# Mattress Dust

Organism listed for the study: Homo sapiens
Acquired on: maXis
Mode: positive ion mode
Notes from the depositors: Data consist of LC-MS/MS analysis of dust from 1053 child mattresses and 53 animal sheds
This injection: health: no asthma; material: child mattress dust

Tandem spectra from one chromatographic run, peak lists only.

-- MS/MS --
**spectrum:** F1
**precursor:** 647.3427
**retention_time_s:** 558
Peak m/z|RelativeIntensity [%]
647.3419|100
528.3951|3
527.3961|7

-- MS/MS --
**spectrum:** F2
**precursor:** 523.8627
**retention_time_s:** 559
Peak m/z|RelativeIntensity [%]
377.2135|27
375.2031|18
333.1871|40
289.1614|22
284.2672|23
283.2637|100
221.1356|22
199.1336|57
188.1053|17
177.1111|47
166.0905|18
144.0799|19
133.0866|60
131.0687|21
89.0650|15

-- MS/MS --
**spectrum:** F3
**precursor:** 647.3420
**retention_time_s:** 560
Peak m/z|RelativeIntensity [%]
647.3417|100
527.3907|4

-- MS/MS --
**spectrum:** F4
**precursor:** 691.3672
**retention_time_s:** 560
Peak m/z|RelativeIntensity [%]
691.3669|100
572.4224|3
571.4216|5

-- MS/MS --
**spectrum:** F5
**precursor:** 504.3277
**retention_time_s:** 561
Peak m/z|RelativeIntensity [%]
504.3259|100
502.3665|2
501.8117|2
501.3708|4
501.3191|2
427.3021|2
421.2390|2
419.2274|3
378.2207|2
377.2163|4
333.1863|5
289.1591|3
243.1145|4
221.1411|3
177.1129|5
144.0768|6
133.0859|7

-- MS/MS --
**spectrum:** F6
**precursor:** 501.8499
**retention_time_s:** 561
Peak m/z|RelativeIntensity [%]
481.2633|36
435.2118|37
421.2400|31
419.2281|35
399.2713|36
378.2111|36
377.2171|48
333.1894|57
289.1620|31
221.1387|47
177.1117|97
166.0879|46
144.0757|56
133.0853|100

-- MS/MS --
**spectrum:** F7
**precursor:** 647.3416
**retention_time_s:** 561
Peak m/z|RelativeIntensity [%]
647.3405|100
528.3837|4
527.3922|4

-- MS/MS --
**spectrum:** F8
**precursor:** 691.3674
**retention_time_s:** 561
Peak m/z|RelativeIntensity [%]
691.3657|100
572.4234|5

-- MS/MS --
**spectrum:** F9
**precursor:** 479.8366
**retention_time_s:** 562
Peak m/z|RelativeIntensity [%]
437.2295|17
421.2452|21
419.2241|26
378.2190|23
377.2142|35
333.1912|55
289.1626|25
221.1377|21
188.1010|33
177.1123|62
166.0924|33
144.0763|59
133.0850|100

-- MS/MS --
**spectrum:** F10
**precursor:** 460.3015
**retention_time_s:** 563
Peak m/z|RelativeIntensity [%]
460.3013|100
458.2824|9
177.1107|7
133.0864|9

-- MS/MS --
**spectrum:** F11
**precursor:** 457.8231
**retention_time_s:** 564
Peak m/z|RelativeIntensity [%]
437.2360|67
393.2012|88
333.1928|55
177.1134|100
166.0884|51
133.0868|67

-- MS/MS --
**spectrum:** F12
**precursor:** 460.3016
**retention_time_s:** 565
Peak m/z|RelativeIntensity [%]
460.3015|100
333.1841|12
177.1138|11
144.0788|12
133.0867|19

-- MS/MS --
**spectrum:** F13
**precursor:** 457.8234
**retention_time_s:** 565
Peak m/z|RelativeIntensity [%]
377.2142|100
333.1929|89
177.1122|100

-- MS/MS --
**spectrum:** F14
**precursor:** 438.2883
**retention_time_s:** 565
Peak m/z|RelativeIntensity [%]
438.2876|100
436.2860|13
435.7724|10
166.0910|9

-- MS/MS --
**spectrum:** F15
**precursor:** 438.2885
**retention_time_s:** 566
Peak m/z|RelativeIntensity [%]
438.7876|67
438.2883|100

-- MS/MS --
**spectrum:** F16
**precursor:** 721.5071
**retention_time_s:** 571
Peak m/z|RelativeIntensity [%]
721.5065|100
133.0803|1

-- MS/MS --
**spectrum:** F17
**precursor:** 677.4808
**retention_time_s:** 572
Peak m/z|RelativeIntensity [%]
677.4791|100
283.2650|3

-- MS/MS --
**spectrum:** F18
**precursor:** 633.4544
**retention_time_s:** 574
Peak m/z|RelativeIntensity [%]
633.4549|100

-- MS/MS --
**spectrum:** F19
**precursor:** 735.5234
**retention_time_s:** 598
Peak m/z|RelativeIntensity [%]
735.5222|100

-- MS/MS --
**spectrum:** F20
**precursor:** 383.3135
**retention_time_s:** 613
Peak m/z|RelativeIntensity [%]
383.3130|100
368.3861|6

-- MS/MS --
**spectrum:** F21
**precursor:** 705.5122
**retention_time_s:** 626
Peak m/z|RelativeIntensity [%]
705.5110|100

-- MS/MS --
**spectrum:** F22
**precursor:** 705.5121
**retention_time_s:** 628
Peak m/z|RelativeIntensity [%]
705.5129|100

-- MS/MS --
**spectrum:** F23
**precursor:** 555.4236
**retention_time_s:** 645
Peak m/z|RelativeIntensity [%]
555.4225|100

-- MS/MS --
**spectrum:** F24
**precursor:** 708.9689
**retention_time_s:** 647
Peak m/z|RelativeIntensity [%]
708.9650|100
333.1920|6
221.1378|8
188.1069|8
177.1112|5
166.0896|6
144.0762|14

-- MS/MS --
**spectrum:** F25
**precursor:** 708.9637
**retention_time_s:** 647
Peak m/z|RelativeIntensity [%]
708.9638|100
457.3109|9
333.1930|9
210.1122|7
177.1119|8
166.0902|12
144.0762|8
133.0840|9

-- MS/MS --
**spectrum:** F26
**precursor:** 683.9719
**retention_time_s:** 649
Peak m/z|RelativeIntensity [%]
427.3017|44
421.2402|44
377.2185|70
254.1393|34
210.1133|58
188.1023|51
177.1103|100
166.0926|34
144.0757|64
134.0896|43
133.0863|83

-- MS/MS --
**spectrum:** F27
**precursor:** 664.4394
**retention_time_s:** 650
Peak m/z|RelativeIntensity [%]
664.4362|100
421.2324|7
309.2824|6
283.2641|5
177.1107|13
144.0799|11
133.0860|12

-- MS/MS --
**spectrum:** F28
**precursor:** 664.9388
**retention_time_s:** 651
Peak m/z|RelativeIntensity [%]
664.9373|100
657.3588|6
413.2909|5
311.2996|4
309.2738|4
283.2668|6
188.1029|5
177.1113|5
166.0897|9
144.0757|7
133.0861|7

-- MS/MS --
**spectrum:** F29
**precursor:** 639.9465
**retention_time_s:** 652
Peak m/z|RelativeIntensity [%]
421.2384|31
377.2104|29
333.1843|33
289.1630|25
283.2651|70
232.1212|26
210.1136|46
188.1037|36
177.1115|91
166.0891|80
144.0761|57
134.0907|31
133.0858|100

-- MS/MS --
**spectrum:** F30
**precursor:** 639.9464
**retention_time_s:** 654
Peak m/z|RelativeIntensity [%]
333.1886|43
311.2909|57
284.2688|56
283.2654|74
253.2846|46
210.1180|87
188.1016|59
177.1140|58
166.0884|45
144.0767|100
133.0869|69
